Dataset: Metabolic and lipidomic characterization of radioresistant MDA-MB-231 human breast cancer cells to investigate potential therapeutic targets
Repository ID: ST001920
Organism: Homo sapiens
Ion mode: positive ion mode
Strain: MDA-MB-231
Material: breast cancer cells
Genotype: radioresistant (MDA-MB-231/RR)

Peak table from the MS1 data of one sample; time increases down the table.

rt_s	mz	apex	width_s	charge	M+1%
88	772.8	2.8e4	7	-	-
88	835.2	2.4e4	3	-	-
88	808.3	2.4e4	8	-	-
88	730.5	2.3e4	6	-	-
88	824.4	2.3e4	4	-	-
88	773.2	2.0e4	2	-	-
88	985.5	2.8e4	7	-	-
88	811.5	2.6e4	8	-	-
88	815.9	2.5e4	2	-	-
88	606.3	2.3e4	1	-	-
88	614.9	3.1e4	3	-	-
88	598.8	2.4e4	8	-	-
88	564.9	2.1e4	2	-	-
88	746.5	3.8e4	9	1	49
88	796.9	3.4e4	12	-	-
88	686.0	2.9e4	7	-	-
88	796.3	2.5e4	13	-	-
88	614.2	2.3e4	4	-	-
88	614.5	2.2e4	7	-	-
88	575.3	2.0e4	2	-	-
88	607.3	3.2e4	8	-	-
88	1036.1	2.9e4	6	-	-
88	719.8	2.5e4	1	-	-
88	805.5	2.2e4	2	-	-
88	812.5	2.2e4	5	-	-
88	590.5	2.2e4	5	-	-
88	721.2	2.2e4	5	-	-
88	829.0	2.1e4	7	-	-
88	794.6	2.1e4	4	-	-
88	642.9	2.0e4	8	-	-
88	817.7	3.8e4	5	-	-
88	576.6	3.2e4	9	-	-
88	797.4	2.8e4	5	-	-
88	721.5	2.7e4	4	-	-
88	597.2	2.1e4	2	-	-
88	1039.0	2.0e4	12	-	-
88	843.8	1.9e4	4	-	-
88	684.1	2.8e4	6	-	-
88	614.9	2.5e4	8	-	-
88	1033.6	2.3e4	11	-	-
